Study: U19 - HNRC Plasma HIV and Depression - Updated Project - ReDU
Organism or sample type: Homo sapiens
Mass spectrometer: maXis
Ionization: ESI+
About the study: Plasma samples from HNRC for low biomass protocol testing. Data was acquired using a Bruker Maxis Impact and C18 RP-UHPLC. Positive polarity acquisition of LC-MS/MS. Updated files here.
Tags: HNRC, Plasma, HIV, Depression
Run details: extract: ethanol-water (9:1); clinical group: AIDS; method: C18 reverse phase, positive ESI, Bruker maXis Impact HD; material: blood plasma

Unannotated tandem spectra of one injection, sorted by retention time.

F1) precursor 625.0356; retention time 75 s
mz | Abund
:-: | :-:
622.0290 | 100
623.0320 | 19
540.0072 | 12
477.9910 | 5

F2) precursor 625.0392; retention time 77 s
mz | Abund
:-: | :-:
622.0284 | 100
623.0314 | 19
540.0065 | 12
477.9901 | 5

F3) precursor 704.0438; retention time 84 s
mz | Abund
:-: | :-:
644.0108 | 100
602.0201 | 15
685.9664 | 8
622.0298 | 6
645.0053 | 5

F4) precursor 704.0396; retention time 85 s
mz | Abund
:-: | :-:
644.0083 | 100
602.0241 | 15
645.0111 | 9
622.0298 | 8

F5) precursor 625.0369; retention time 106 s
mz | Abund
:-: | :-:
622.0287 | 100
623.0316 | 18
540.0067 | 12
477.9896 | 4

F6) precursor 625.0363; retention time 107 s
mz | Abund
:-: | :-:
622.0291 | 100
623.0318 | 19
540.0063 | 12
477.9907 | 4

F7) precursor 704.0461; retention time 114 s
mz | Abund
:-: | :-:
644.0091 | 100
645.0117 | 13
602.0209 | 11
622.0315 | 7
84.0815 | 6

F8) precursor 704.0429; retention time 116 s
mz | Abund
:-: | :-:
644.0096 | 100
602.0255 | 11
645.0165 | 8
622.0303 | 5

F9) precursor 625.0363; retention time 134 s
mz | Abund
:-: | :-:
622.0287 | 100
623.0315 | 19
540.0062 | 12
477.9890 | 5
558.0161 | 4

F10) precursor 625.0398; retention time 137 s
mz | Abund
:-: | :-:
622.0286 | 100
623.0314 | 19
540.0065 | 12
477.9895 | 4

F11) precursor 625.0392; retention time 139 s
mz | Abund
:-: | :-:
622.0289 | 100
623.0320 | 19
540.0065 | 12
477.9886 | 5
558.0165 | 4

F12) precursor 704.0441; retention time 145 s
mz | Abund
:-: | :-:
644.0114 | 100
645.0126 | 22
602.0222 | 14
582.0209 | 6
622.0345 | 5

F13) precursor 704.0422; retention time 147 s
mz | Abund
:-: | :-:
644.0101 | 100
645.0135 | 21
602.0202 | 17
622.0258 | 8
643.9304 | 5
646.0099 | 5

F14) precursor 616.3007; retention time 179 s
mz | Abund
:-: | :-:
540.0045 | 100
259.0943 | 68
517.2666 | 42
430.2378 | 41
477.9870 | 38
455.9879 | 36
558.0168 | 36
231.0969 | 32
393.9703 | 31
241.0824 | 30
413.9809 | 27
289.9469 | 20
413.2135 | 20
475.9901 | 18

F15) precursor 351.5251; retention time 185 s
mz | Abund
:-: | :-:
225.1000 | 100
296.1357 | 43
110.0725 | 34
197.1032 | 23
208.0722 | 19
167.0943 | 18
272.1368 | 15
84.0470 | 14
226.1044 | 14
175.1191 | 14
86.0953 | 13
197.1281 | 11
278.1253 | 9
238.0834 | 9

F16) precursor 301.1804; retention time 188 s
mz | Abund
:-: | :-:
191.1047 | 100
150.0658 | 16
192.1066 | 11
174.0783 | 10

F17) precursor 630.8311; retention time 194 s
mz | Abund
:-: | :-:
230.1140 | 100
119.0824 | 40
195.0781 | 23
175.1191 | 19
202.1182 | 14
329.1835 | 14
616.3366 | 10
416.2654 | 10
158.0936 | 10
212.1050 | 9
617.3448 | 8
399.2395 | 8
388.1805 | 7
416.2096 | 7

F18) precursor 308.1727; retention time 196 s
mz | Abund
:-: | :-:
110.0721 | 100
178.1338 | 44
290.1599 | 40
223.1541 | 33
251.1501 | 16
121.0398 | 15
111.0750 | 12
245.1395 | 10
179.1398 | 9
95.0610 | 8
206.1316 | 8
122.0744 | 6
136.0861 | 6
244.1556 | 6

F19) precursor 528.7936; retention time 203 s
mz | Abund
:-: | :-:
364.2148 | 100
187.1444 | 67
528.7931 | 62
364.7144 | 38
355.7012 | 20
175.1201 | 14
345.2283 | 11
251.1648 | 8
215.1387 | 8
199.1086 | 8
365.2173 | 8
70.0658 | 8
366.1777 | 7
188.1464 | 6

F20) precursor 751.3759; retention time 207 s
mz | Abund
:-: | :-:
751.3777 | 100
261.0896 | 16
175.1184 | 14
233.0952 | 12
659.3298 | 12
621.8214 | 11
102.0564 | 10
621.3306 | 9
622.0307 | 9
104.0524 | 9
540.0062 | 8
518.2987 | 7
500.7652 | 7
374.1663 | 6

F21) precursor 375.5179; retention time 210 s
mz | Abund
:-: | :-:
120.0815 | 100
110.0723 | 61
147.1126 | 24
129.1022 | 19
130.0862 | 18
294.1823 | 16
84.0823 | 15
221.1313 | 12
352.1613 | 10
187.1092 | 10
225.0971 | 8
103.0557 | 8
334.1523 | 7
142.0853 | 6

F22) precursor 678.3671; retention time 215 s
mz | Abund
:-: | :-:
173.1291 | 100
201.1232 | 37
642.3558 | 33
258.1415 | 16
174.1323 | 10
643.3613 | 9
625.3311 | 8
339.2015 | 7
622.0306 | 7
329.1752 | 7
175.1193 | 7
440.2473 | 7
240.1335 | 6
327.1678 | 6

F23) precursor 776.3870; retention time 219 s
mz | Abund
:-: | :-:
445.2310 | 100
332.1655 | 56
261.1273 | 49
516.2704 | 26
446.2380 | 25
340.1874 | 22
183.1486 | 22
268.1678 | 19
776.3843 | 19
233.1326 | 16
671.3417 | 16
333.1671 | 13
197.1251 | 12
211.1455 | 12

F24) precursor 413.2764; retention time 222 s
mz | Abund
:-: | :-:
229.1559 | 100
70.0666 | 16
230.1593 | 11
86.0982 | 9
157.1353 | 7
141.1003 | 5

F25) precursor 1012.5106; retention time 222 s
mz | Abund
:-: | :-:
844.4183 | 100
1012.5097 | 94
845.4201 | 40
747.3604 | 16
405.2515 | 10
748.3755 | 8
492.2779 | 7
846.4388 | 7
847.4267 | 7
660.3724 | 5

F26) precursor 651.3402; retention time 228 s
mz | Abund
:-: | :-:
554.2983 | 100
182.0829 | 54
554.8005 | 48
239.1030 | 34
136.0761 | 29
165.0546 | 18
555.3014 | 17
540.2996 | 15
193.0979 | 13
296.1235 | 12
202.0827 | 10
440.1771 | 9
470.2505 | 8
259.1024 | 8

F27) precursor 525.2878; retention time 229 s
mz | Abund
:-: | :-:
525.2898 | 100
136.0760 | 17
225.1013 | 10
175.1203 | 9
70.0650 | 9
470.2544 | 8
173.1279 | 7
86.0963 | 7
452.2224 | 7
368.9000 | 7
351.0068 | 6
422.8738 | 6
221.0948 | 6
289.1304 | 6

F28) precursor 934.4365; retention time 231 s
mz | Abund
:-: | :-:
934.4347 | 100
785.3295 | 58
690.2582 | 50
803.3406 | 48
217.0832 | 46
532.1929 | 43
288.1203 | 42
672.2496 | 42
603.2262 | 41
316.1151 | 36
691.2670 | 29
585.2228 | 28
786.3338 | 28
474.1805 | 24

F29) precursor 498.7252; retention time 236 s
mz | Abund
:-: | :-:
120.0809 | 100
110.0727 | 35
166.0888 | 23
352.1697 | 17
121.0853 | 12
313.1541 | 6
334.1526 | 6
478.2031 | 6
353.1616 | 5
103.0554 | 5
91.0554 | 5
226.1078 | 5
203.0703 | 4
452.1879 | 4

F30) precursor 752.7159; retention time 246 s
mz | Abund
:-: | :-:
173.1290 | 100
201.1248 | 31
174.1332 | 9
101.0715 | 7
240.1413 | 7
258.1465 | 7
327.1670 | 6
345.1820 | 6
288.2033 | 4
136.0786 | 4
233.1294 | 4
272.1619 | 4
